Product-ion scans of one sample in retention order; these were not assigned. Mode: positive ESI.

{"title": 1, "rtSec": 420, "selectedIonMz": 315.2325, "mz": [78.077, 88.972, 140.933, 148.057, 167.001, 213.100, 222.260, 239.241, 299.269, 302.849, 312.051, 313.216], "intensity": [440, 406, 389, 914, 812, 558, 423, 846, 525, 880, 321, 999]}

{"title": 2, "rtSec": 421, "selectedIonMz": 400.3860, "mz": [240.998, 255.063, 259.154, 283.022, 311.298, 314.156, 332.948, 383.241, 385.277], "intensity": [466, 777, 999, 955, 955, 555, 710, 688, 311]}

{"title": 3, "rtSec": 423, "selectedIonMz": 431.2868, "mz": [123.079, 153.003, 208.934, 209.040, 214.989, 226.953, 277.084, 297.285, 301.821, 309.703, 311.295, 312.286, 325.157, 338.003, 345.738, 351.150, 361.265, 362.867, 362.923, 374.829, 392.975, 415.768, 422.216, 426.270, 429.210, 429.247, 429.325, 429.469], "intensity": [438, 260, 424, 547, 397, 602, 492, 616, 383, 260, 999, 492, 465, 342, 561, 301, 383, 575, 492, 328, 452, 725, 164, 192, 547, 616, 588, 383]}

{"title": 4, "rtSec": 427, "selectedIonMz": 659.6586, "mz": [158.960, 158.974, 219.126, 246.123, 309.987, 333.162, 370.278, 393.943, 403.240, 444.768, 550.340, 558.305, 570.898, 578.919, 595.566, 622.866, 626.621, 641.610, 642.144, 645.720, 648.859, 652.997, 656.394, 657.062, 657.210, 657.363, 657.397, 657.549], "intensity": [534, 476, 511, 476, 465, 476, 523, 569, 755, 709, 511, 581, 488, 511, 790, 685, 651, 581, 523, 709, 604, 581, 569, 709, 697, 511, 999, 558]}

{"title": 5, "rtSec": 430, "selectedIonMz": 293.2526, "mz": [78.874, 94.980, 113.017, 124.110, 144.107, 156.950, 160.135, 251.194, 251.939, 273.210, 291.182, 291.216], "intensity": [36, 70, 94, 68, 79, 53, 999, 55, 85, 122, 89, 81]}

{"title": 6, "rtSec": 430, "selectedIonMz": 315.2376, "mz": [105.938, 149.063, 149.177, 172.155, 203.893, 209.962, 225.957, 253.131, 266.195, 266.217, 269.857, 274.209, 275.185, 277.227, 282.844, 313.222, 313.296, 313.363], "intensity": [881, 274, 157, 666, 803, 764, 881, 470, 392, 705, 764, 764, 646, 999, 666, 607, 548, 666]}

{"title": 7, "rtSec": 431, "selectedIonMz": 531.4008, "mz": [151.150, 152.978, 184.230, 255.973, 268.159, 270.982, 292.960, 295.883, 301.210, 320.267, 329.222, 341.179, 352.121, 427.134, 434.386, 449.333, 465.218, 480.560, 495.564, 500.098, 511.232, 511.399, 512.326, 528.849, 529.279, 529.321, 529.357, 529.412], "intensity": [737, 360, 541, 770, 671, 770, 573, 541, 524, 999, 541, 770, 639, 639, 573, 688, 835, 590, 426, 491, 590, 491, 541, 475, 606, 720, 622, 590]}

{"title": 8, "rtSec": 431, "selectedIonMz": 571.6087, "mz": [135.005, 169.031, 177.113, 190.921, 199.116, 221.134, 264.975, 283.276, 329.825, 369.791, 426.385, 433.934, 437.220, 459.101, 476.090, 481.891, 485.528, 502.839, 542.482, 554.324, 568.451, 569.303], "intensity": [573, 720, 588, 470, 646, 750, 470, 588, 558, 720, 456, 588, 735, 617, 500, 470, 558, 500, 690, 999, 661, 750]}

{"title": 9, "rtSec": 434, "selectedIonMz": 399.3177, "mz": [132.988, 195.867, 226.248, 267.125, 269.959, 297.299, 299.155, 304.146, 310.306, 332.945, 348.144, 349.951, 366.181, 371.758, 381.284, 381.743, 384.333, 396.967, 397.050, 397.263, 397.300], "intensity": [551, 568, 534, 500, 568, 517, 276, 620, 362, 276, 810, 999, 310, 775, 500, 413, 706, 655, 327, 603, 603]}

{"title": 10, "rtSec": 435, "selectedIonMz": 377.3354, "mz": [135.003, 135.133, 177.118, 195.121, 261.141, 271.931, 282.992, 311.243, 317.208, 340.673, 354.943, 368.351, 375.123, 377.331], "intensity": [666, 479, 666, 770, 520, 895, 687, 708, 728, 645, 999, 708, 500, 916]}

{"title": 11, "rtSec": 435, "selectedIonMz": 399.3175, "mz": [80.991, 141.056, 173.078, 184.890, 231.059, 252.948, 254.231, 254.288, 262.229, 264.950, 290.695, 328.886, 356.902, 359.894, 364.070, 366.337, 379.247, 381.346, 381.440, 383.276, 396.978], "intensity": [627, 744, 529, 784, 666, 157, 509, 999, 549, 901, 98, 784, 509, 979, 921, 882, 588, 451, 666, 627, 470]}

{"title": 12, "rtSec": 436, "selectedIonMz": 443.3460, "mz": [209.032, 231.859, 251.178, 259.228, 261.141, 274.747, 283.229, 304.900, 308.954, 310.205, 311.289, 326.142, 337.214, 354.223, 359.037, 375.254, 377.261, 378.325, 404.936, 441.266, 441.281, 441.295, 441.346], "intensity": [641, 697, 924, 867, 999, 396, 566, 566, 754, 810, 961, 660, 886, 679, 679, 716, 603, 792, 697, 810, 679, 453, 528]}

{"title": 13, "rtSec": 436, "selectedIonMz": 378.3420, "mz": [143.878, 181.893, 206.911, 235.189, 308.975, 309.991, 334.872, 335.867, 337.353, 360.230, 372.126, 376.226], "intensity": [660, 980, 660, 622, 829, 584, 207, 584, 961, 999, 792, 697]}

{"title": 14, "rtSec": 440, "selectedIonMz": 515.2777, "mz": [177.113, 242.930, 256.237, 282.972, 286.946, 378.333, 380.919, 406.917, 428.904, 431.327, 431.815, 433.181, 445.969, 449.776, 450.824, 471.222, 482.324, 512.304, 513.611], "intensity": [922, 595, 826, 519, 614, 211, 653, 422, 288, 691, 230, 845, 769, 711, 595, 173, 999, 730, 326]}

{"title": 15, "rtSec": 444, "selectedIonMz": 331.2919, "mz": [95.086, 109.102, 113.133, 123.121, 134.999, 165.160, 171.027, 199.105, 237.214, 238.063, 238.850, 239.235, 240.239, 257.255, 265.131, 265.238, 289.155, 290.907, 293.182, 295.179, 313.209, 313.271, 314.278, 315.255, 315.290, 315.881, 329.089, 329.150], "intensity": [229, 249, 184, 259, 154, 149, 204, 70, 149, 199, 259, 999, 283, 159, 239, 239, 184, 134, 189, 89, 209, 979, 184, 75, 139, 94, 234, 129]}

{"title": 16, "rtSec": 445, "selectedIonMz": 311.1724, "mz": [119.083, 131.088, 135.047, 143.032, 161.101, 162.102, 174.919, 207.800, 211.118, 242.933, 251.122, 257.248, 258.863, 296.689, 309.203], "intensity": [629, 925, 999, 370, 944, 814, 370, 573, 241, 555, 796, 925, 925, 518, 592]}

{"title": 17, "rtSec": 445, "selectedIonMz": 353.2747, "mz": [162.904, 209.850, 241.070, 295.295, 296.302, 305.230, 309.137, 313.179, 313.293, 313.329, 314.182, 314.297, 330.321, 331.324, 332.315, 338.342, 344.138, 350.927, 351.192, 351.248, 351.288], "intensity": [528, 614, 500, 542, 600, 514, 514, 557, 600, 228, 542, 999, 600, 314, 600, 628, 856, 143, 657, 657, 928]}

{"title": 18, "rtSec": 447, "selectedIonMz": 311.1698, "mz": [107.965, 135.047, 146.070, 146.090, 150.066, 161.094, 162.101, 162.163, 167.109, 177.044, 193.091, 242.031, 258.859, 264.869, 273.100, 302.825, 309.126, 309.238], "intensity": [192, 999, 271, 271, 251, 331, 371, 60, 271, 93, 232, 291, 265, 199, 218, 265, 218, 271]}

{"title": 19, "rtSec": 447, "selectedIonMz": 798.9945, "mz": [135.008, 155.098, 175.100, 212.133, 221.107, 452.964, 659.789, 686.450, 714.097, 728.926, 732.848, 735.933, 751.105, 762.613, 765.441, 766.212, 776.171, 776.965, 780.462, 780.707, 783.250, 784.649, 787.288, 787.606, 787.735, 790.715, 791.717, 797.203], "intensity": [782, 614, 518, 614, 674, 542, 710, 578, 638, 830, 662, 662, 674, 662, 626, 662, 710, 650, 674, 554, 590, 578, 843, 999, 710, 650, 855, 638]}

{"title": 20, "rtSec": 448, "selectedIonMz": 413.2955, "mz": [242.837, 275.133, 285.313, 287.040, 289.172, 293.185, 298.935, 303.938, 304.972, 329.088, 373.305, 374.059, 396.352, 397.296, 411.288, 411.362], "intensity": [999, 600, 908, 654, 600, 709, 309, 327, 418, 817, 636, 581, 854, 600, 618, 600]}

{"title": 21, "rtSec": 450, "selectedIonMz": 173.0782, "mz": [112.957, 130.967, 131.968, 148.983, 158.918, 159.091, 171.066, 173.080], "intensity": [208, 266, 260, 231, 266, 266, 202, 999]}

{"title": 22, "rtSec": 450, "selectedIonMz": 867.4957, "mz": [153.065, 253.071, 370.925, 474.936, 527.994, 721.444, 721.674, 743.255, 807.880, 808.282, 820.623, 823.019, 825.482, 825.894, 830.493, 837.919, 838.466, 840.461, 843.113, 843.724, 851.892, 852.284, 852.923, 853.115, 855.494, 863.510, 864.680, 864.856], "intensity": [695, 637, 637, 652, 623, 724, 854, 883, 666, 695, 825, 898, 753, 695, 854, 796, 782, 709, 869, 652, 912, 782, 854, 999, 854, 724, 883, 637]}

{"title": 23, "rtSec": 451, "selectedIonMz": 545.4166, "mz": [132.974, 186.178, 232.074, 250.092, 259.007, 260.084, 261.035, 261.859, 270.976, 287.212, 288.198, 308.102, 347.005, 367.889, 372.460, 382.965, 389.002, 457.797, 477.455, 485.130, 502.055, 503.232, 503.523, 504.251, 517.497, 543.244, 543.337, 543.397], "intensity": [288, 211, 634, 826, 749, 576, 788, 673, 673, 231, 999, 673, 845, 423, 711, 557, 769, 653, 634, 749, 941, 692, 576, 615, 865, 538, 865, 480]}

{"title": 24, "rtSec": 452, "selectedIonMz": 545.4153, "mz": [133.089, 135.003, 229.142, 243.132, 267.190, 270.988, 273.061, 273.133, 283.268, 312.125, 332.012, 333.181, 381.245, 395.762, 432.879, 433.927, 455.212, 471.088, 475.383, 479.095, 484.806, 488.485, 495.388, 527.302, 540.011, 541.696, 543.058, 543.415], "intensity": [545, 506, 610, 648, 363, 454, 545, 493, 532, 532, 376, 636, 324, 454, 493, 337, 311, 441, 648, 714, 506, 402, 571, 999, 363, 337, 454, 337]}

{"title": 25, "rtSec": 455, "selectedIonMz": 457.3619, "mz": [95.049, 107.047, 155.083, 167.173, 199.991, 236.848, 277.186, 297.728, 300.878, 313.931, 325.341, 351.430, 370.339, 410.727, 413.236, 430.067, 452.392, 455.328], "intensity": [387, 337, 377, 326, 581, 377, 143, 153, 316, 357, 438, 367, 112, 122, 418, 306, 275, 999]}

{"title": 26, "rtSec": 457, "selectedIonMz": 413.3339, "mz": [129.989, 189.154, 193.196, 235.735, 236.898, 270.979, 280.226, 287.134, 303.962, 314.993, 338.377, 347.123, 347.936, 347.980, 369.137, 371.707, 372.160, 384.083, 397.422, 402.014, 411.300, 411.347, 411.724], "intensity": [518, 530, 370, 358, 148, 530, 654, 469, 444, 345, 506, 432, 666, 271, 444, 222, 617, 543, 481, 345, 345, 999, 740]}

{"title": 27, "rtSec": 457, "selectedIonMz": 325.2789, "mz": [98.987, 116.133, 135.001, 157.012, 163.875, 202.209, 221.128, 221.809, 225.195, 285.144, 285.279, 286.147, 286.278, 311.759, 322.976, 323.065], "intensity": [819, 659, 979, 580, 679, 519, 519, 619, 759, 999, 679, 779, 599, 779, 420, 580]}

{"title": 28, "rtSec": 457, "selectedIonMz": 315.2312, "mz": [79.068, 95.080, 225.906, 235.277, 260.867, 313.201, 313.258, 313.360], "intensity": [749, 518, 672, 999, 576, 999, 884, 769]}

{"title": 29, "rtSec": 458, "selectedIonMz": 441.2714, "mz": [216.873, 312.279, 339.194, 343.307, 346.130, 357.139, 376.179, 381.288, 400.212, 411.381, 414.130, 419.807, 438.236], "intensity": [999, 163, 591, 693, 428, 877, 795, 877, 673, 714, 653, 551, 530]}

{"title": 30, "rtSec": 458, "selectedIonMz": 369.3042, "mz": [193.163, 201.951, 202.945, 203.011, 205.183, 268.897, 277.183, 311.053, 322.969, 364.089, 367.188, 367.213], "intensity": [683, 666, 999, 350, 816, 533, 483, 666, 216, 400, 500, 616]}

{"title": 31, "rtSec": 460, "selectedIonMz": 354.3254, "mz": [95.036, 129.072, 171.029, 182.858, 233.270, 244.835, 258.926, 313.297, 331.308, 332.280, 332.320, 335.291, 337.331, 338.351, 344.935, 348.370], "intensity": [999, 999, 641, 659, 980, 528, 264, 867, 528, 923, 848, 697, 716, 904, 547, 283]}

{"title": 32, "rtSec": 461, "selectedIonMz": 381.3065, "mz": [98.991, 153.982, 211.896, 223.172, 229.115, 242.781, 290.863, 304.101, 313.212, 315.004, 317.786, 319.189, 329.088, 341.209, 341.264, 351.789, 356.128, 357.196, 358.185, 369.941, 379.293, 379.331], "intensity": [999, 397, 764, 676, 529, 764, 191, 543, 382, 514, 676, 646, 441, 514, 720, 823, 411, 500, 529, 779, 588, 470]}

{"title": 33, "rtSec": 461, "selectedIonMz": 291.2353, "mz": [160.135, 161.143, 203.110, 225.987, 252.967, 261.739, 264.014, 273.235, 289.117], "intensity": [999, 204, 255, 337, 274, 293, 305, 191, 57]}

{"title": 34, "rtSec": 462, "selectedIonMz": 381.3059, "mz": [107.969, 133.910, 176.057, 227.057, 233.845, 244.219, 295.809, 296.754, 299.197, 313.219, 314.212, 314.997, 325.233, 336.155, 339.154, 343.242, 345.398, 364.275, 378.035, 378.321, 378.364, 379.197, 379.770], "intensity": [769, 707, 784, 477, 999, 384, 323, 400, 692, 584, 523, 830, 569, 400, 630, 799, 984, 599, 277, 492, 154, 569, 231]}

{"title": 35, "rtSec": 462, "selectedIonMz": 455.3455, "mz": [213.117, 224.047, 320.699, 321.330, 332.085, 338.923, 342.258, 343.924, 344.810, 397.074, 401.990, 409.909, 411.737, 413.192, 451.318], "intensity": [725, 596, 242, 596, 419, 773, 628, 741, 516, 564, 483, 693, 999, 419, 612]}

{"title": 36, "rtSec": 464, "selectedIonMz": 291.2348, "mz": [102.094, 140.110, 160.135, 160.896, 161.002, 174.080, 190.138, 223.136, 229.239, 249.135, 259.135, 273.110, 273.213, 273.235, 274.222, 289.080, 289.120], "intensity": [428, 428, 999, 418, 133, 296, 224, 357, 306, 408, 296, 398, 979, 489, 500, 347, 459]}

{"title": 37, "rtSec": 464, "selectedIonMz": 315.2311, "mz": [163.099, 172.921, 198.923, 199.934, 203.022, 225.055, 311.857, 313.159, 313.208, 313.272], "intensity": [281, 316, 333, 438, 342, 359, 281, 386, 999, 342]}

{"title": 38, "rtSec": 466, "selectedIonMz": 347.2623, "mz": [191.984, 198.222, 301.203, 307.271, 345.083, 345.135, 345.165, 345.242], "intensity": [976, 883, 302, 859, 813, 999, 558, 976]}

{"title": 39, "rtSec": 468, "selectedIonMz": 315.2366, "mz": [135.001, 165.083, 168.021, 204.226, 221.913, 223.148, 245.063, 256.891, 271.242, 313.209], "intensity": [838, 428, 642, 89, 927, 927, 945, 482, 803, 999]}

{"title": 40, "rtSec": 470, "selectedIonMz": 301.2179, "mz": [140.112, 141.092, 151.956, 154.059, 163.036, 170.166, 173.160, 184.890, 193.119, 197.108, 229.031, 239.235, 240.244, 242.261, 257.242, 258.248, 259.250, 299.183], "intensity": [296, 444, 342, 407, 481, 287, 472, 287, 453, 222, 398, 435, 407, 444, 370, 999, 361, 250]}

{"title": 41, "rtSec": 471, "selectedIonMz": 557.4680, "mz": [104.980, 125.097, 129.980, 216.931, 287.067, 288.915, 293.912, 301.211, 302.214, 303.966, 304.028, 327.218, 357.008, 376.929, 389.178, 395.133, 411.313, 422.483, 450.879, 463.817, 487.368, 515.155, 538.435, 538.842, 545.226, 548.526, 554.461, 555.237], "intensity": [533, 240, 253, 759, 346, 200, 426, 999, 693, 413, 253, 400, 480, 280, 519, 293, 426, 466, 333, 80, 573, 226, 160, 506, 653, 293, 413, 480]}

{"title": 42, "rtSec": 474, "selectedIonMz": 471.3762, "mz": [104.994, 123.031, 132.981, 135.003, 156.163, 217.952, 225.144, 265.959, 266.961, 268.762, 268.963, 269.076, 284.288, 288.917, 296.695, 323.806, 359.867, 404.403, 415.240, 416.178, 456.380, 466.227, 468.279, 468.779, 469.301, 469.350, 469.386, 469.439], "intensity": [698, 587, 634, 555, 634, 555, 492, 840, 507, 238, 682, 602, 428, 444, 492, 380, 523, 999, 587, 523, 460, 333, 824, 587, 492, 539, 523, 730]}

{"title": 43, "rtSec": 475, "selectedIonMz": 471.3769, "mz": [110.066, 134.996, 182.917, 215.129, 216.995, 259.051, 261.128, 261.884, 265.959, 267.762, 270.975, 276.150, 289.344, 290.934, 304.017, 325.312, 327.264, 339.300, 360.025, 385.101, 395.223, 400.941, 401.268, 403.316, 431.199, 444.939, 453.354, 469.320], "intensity": [573, 602, 500, 676, 544, 573, 617, 529, 941, 793, 588, 690, 602, 588, 514, 632, 573, 602, 617, 749, 529, 647, 735, 558, 573, 588, 529, 999]}

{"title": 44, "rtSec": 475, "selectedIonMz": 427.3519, "mz": [84.097, 186.207, 226.951, 243.082, 247.145, 253.296, 285.135, 288.924, 296.904, 321.757, 332.120, 345.290, 360.830, 365.891, 367.247, 382.236, 422.912, 425.215, 425.290], "intensity": [596, 730, 769, 288, 557, 634, 653, 788, 692, 788, 423, 999, 384, 653, 596, 826, 384, 865, 749]}

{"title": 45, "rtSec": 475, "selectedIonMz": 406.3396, "mz": [114.958, 135.006, 147.104, 176.977, 177.118, 200.069, 202.093, 251.235, 340.661, 361.893, 385.781], "intensity": [901, 999, 784, 744, 411, 803, 372, 294, 274, 725, 901]}

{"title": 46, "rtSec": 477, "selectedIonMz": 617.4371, "mz": [112.964, 207.266, 296.178, 297.935, 342.037, 349.159, 419.221, 454.983, 456.164, 488.885, 495.224, 532.982, 533.791, 537.429, 547.538, 551.695, 552.743, 571.788, 582.382, 583.391, 589.550, 596.680, 598.368, 600.341, 604.977, 607.898, 614.422, 615.439], "intensity": [484, 453, 546, 624, 655, 515, 624, 453, 421, 593, 453, 203, 624, 624, 468, 328, 250, 468, 796, 515, 359, 655, 609, 952, 999, 733, 624, 453]}

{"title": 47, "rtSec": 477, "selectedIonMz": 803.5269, "mz": [185.893, 226.959, 228.950, 270.132, 270.980, 283.277, 327.221, 342.939, 381.296, 394.204, 568.837, 649.610, 655.034, 699.117, 717.340, 748.561, 768.942, 775.251, 780.919, 783.725, 785.687, 787.060, 794.733, 799.081, 800.207, 800.866, 801.463, 801.575], "intensity": [682, 548, 536, 560, 402, 621, 475, 451, 402, 463, 451, 548, 439, 426, 475, 365, 694, 365, 719, 634, 865, 487, 365, 792, 365, 999, 926, 402]}

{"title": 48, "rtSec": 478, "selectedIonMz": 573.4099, "mz": [134.997, 232.899, 245.113, 259.735, 267.131, 270.973, 297.090, 305.241, 321.198, 336.864, 351.174, 381.366, 417.247, 441.793, 459.110, 460.758, 503.385, 519.387, 524.489, 552.668, 555.287, 570.312, 570.399, 570.542, 571.317, 571.374, 571.422, 571.550], "intensity": [714, 795, 938, 612, 693, 836, 734, 938, 449, 632, 918, 612, 428, 999, 673, 632, 816, 775, 775, 347, 571, 714, 693, 571, 795, 693, 693, 428]}

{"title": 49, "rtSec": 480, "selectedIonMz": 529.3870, "mz": [173.071, 190.963, 191.147, 217.903, 225.109, 260.961, 273.031, 305.839, 315.011, 353.205, 365.823, 396.895, 412.229, 412.832, 415.988, 434.292, 463.217, 466.787, 483.343, 521.707, 526.281, 526.358, 527.309, 527.354, 527.423, 527.610], "intensity": [568, 844, 689, 913, 586, 999, 740, 551, 517, 620, 534, 431, 568, 672, 637, 155, 620, 706, 551, 568, 758, 310, 654, 241, 809, 792]}

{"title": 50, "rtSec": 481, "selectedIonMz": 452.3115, "mz": [199.026, 233.069, 243.998, 303.137, 315.007, 316.007, 353.260, 371.788, 381.308, 382.294, 406.921, 407.254, 408.387, 413.300, 415.922, 421.141, 423.264, 449.409, 450.244], "intensity": [722, 518, 314, 758, 648, 740, 832, 370, 703, 648, 444, 832, 536, 999, 352, 278, 851, 610, 796]}

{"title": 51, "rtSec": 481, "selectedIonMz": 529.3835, "mz": [177.892, 207.114, 226.948, 227.119, 241.072, 280.266, 311.306, 341.154, 345.919, 366.401, 434.038, 453.341, 487.921, 523.303, 526.291, 526.326, 526.833, 527.381, 527.431], "intensity": [874, 820, 678, 606, 874, 642, 838, 571, 927, 482, 446, 856, 713, 500, 589, 999, 767, 535, 339]}

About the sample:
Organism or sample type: Homo sapiens
MS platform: maXis
This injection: material: skin swab; method: electrospray ionization (positive), C18 reverse phase, maXis Impact; clinical group: healthy; extract: ethanol-water (1:1)
Title: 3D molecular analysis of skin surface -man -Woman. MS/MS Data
